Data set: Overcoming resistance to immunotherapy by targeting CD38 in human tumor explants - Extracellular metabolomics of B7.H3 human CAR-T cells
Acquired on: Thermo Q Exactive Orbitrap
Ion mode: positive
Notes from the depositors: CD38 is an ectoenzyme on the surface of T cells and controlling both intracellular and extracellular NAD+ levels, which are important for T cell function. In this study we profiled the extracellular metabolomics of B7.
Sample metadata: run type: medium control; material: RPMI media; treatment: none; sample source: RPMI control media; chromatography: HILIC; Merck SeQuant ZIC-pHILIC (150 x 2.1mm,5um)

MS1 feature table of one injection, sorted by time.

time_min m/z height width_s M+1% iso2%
4.04 251.114 3.4e5 19 - -
4.04 190.071 3.3e5 24 - -
4.06 213.099 1.4e6 40 - -
4.06 217.082 1.1e6 22 - -
4.06 114.055 6.6e5 32 - -
4.08 226.119 1.1e6 33 - -
4.08 154.050 9.9e5 23 - -
4.08 151.087 7.3e5 29 - -
4.08 170.117 4.5e5 35 - -
4.08 229.056 3.4e5 20 - -
4.08 264.144 3.4e5 42 - -
4.10 230.066 2.8e6 15 10 -
4.10 410.138 6.5e5 33 - -
4.10 404.122 5.4e5 28 - -
4.10 180.151 3.7e5 29 - -
4.10 216.143 3.5e5 22 - -
4.12 114.091 2.7e6 21 - -
4.12 194.118 5.4e5 67 - -
4.12 212.056 5.3e5 21 - -
4.12 430.157 3.7e5 12 - -
4.14 139.087 8.1e5 28 - -
4.14 254.063 7.3e5 16 - -
4.14 194.085 6.8e5 44 - -
4.14 180.023 3.8e5 37 - -
4.14 173.137 3.3e5 45 - -
4.16 215.139 3.4e6 25 - -
4.16 179.093 1.1e6 14 - -
4.16 444.142 7.7e5 21 - -
4.16 181.084 6.9e5 29 - -
4.16 257.091 5.1e5 25 - -
4.16 138.049 4.6e5 14 - -
4.16 72.044 3.4e5 35 - -
4.18 114.091 3.2e6 14 9 -
4.18 162.076 3.1e6 31 7 -
4.18 228.087 1.3e6 35 - -
4.18 214.091 1.1e6 39 - -
4.18 140.107 7.9e5 14 - -
4.18 86.096 5.3e5 22 - -
4.18 260.077 5.0e5 29 - -
4.20 194.081 9.9e5 25 - -
4.20 200.201 6.3e5 131 - -
4.20 484.212 5.0e5 14 - -
4.20 319.114 4.6e5 15 - -
4.22 120.066 2.6e6 33 - -
4.22 481.212 2.4e6 38 25 -
4.22 284.060 2.2e6 28 - -
4.22 158.101 1.4e6 22 - -
4.22 140.071 5.5e5 15 - -
4.22 283.064 5.4e5 29 - -
4.22 180.099 4.7e5 24 - -
4.22 224.093 3.6e5 22 - -
4.22 161.056 3.6e5 15 - -
4.24 368.136 2.1e6 12 14 -
4.24 258.108 1.7e6 16 - -
4.24 532.197 1.5e6 21 - -
4.24 227.103 1.4e6 37 - -
4.24 445.126 1.1e6 13 25 -
4.24 180.080 1.1e6 24 - -
4.24 206.083 9.3e5 28 - -
4.24 490.121 8.0e5 10 - -
4.24 224.013 7.7e5 22 - -
4.24 367.139 6.5e5 17 - -
4.24 489.125 4.6e5 12 - -
4.24 327.119 3.6e5 31 - -
4.24 180.021 3.5e5 13 - -
4.24 182.081 3.5e5 31 - -
4.25 301.075 6.9e5 14 - -
4.25 307.026 6.4e5 10 - -
4.25 217.104 6.4e5 18 - -
4.25 147.088 6.0e5 15 - -
4.25 203.053 5.2e5 10 - -
4.25 258.074 4.9e5 36 - -
4.25 471.114 3.4e5 9 - -
4.25 180.152 3.2e5 18 - -
4.27 302.071 2.2e6 13 - -
4.27 386.146 1.6e6 9 - -
4.27 472.110 6.9e5 14 - -
4.27 160.097 5.5e5 28 - -
4.27 385.150 4.5e5 10 - -
4.27 271.113 4.4e5 16 - -
4.27 391.102 4.1e5 8 - -
4.29 158.118 1.0e6 18 - -
4.29 100.076 6.9e5 33 - -
4.29 285.044 3.9e5 10 - -
4.29 146.045 3.9e5 13 - -
4.29 331.130 3.9e5 12 - -
4.29 169.070 3.8e5 21 - -
4.29 441.152 3.3e5 28 - -
4.31 465.133 4.9e5 28 - -
4.31 533.200 3.7e5 22 - -
4.33 275.139 5.7e5 38 - -
4.33 143.086 5.0e5 14 - -
4.35 98.071 1.4e6 6 - -
4.35 144.079 6.9e5 15 - -
4.35 151.098 6.3e5 9 - -
4.35 193.109 4.1e5 6 - -
4.35 148.087 3.7e5 50 - -
4.37 242.100 3.5e6 15 - -
4.37 85.076 2.9e6 5 - -
4.37 103.087 1.6e6 7 - -
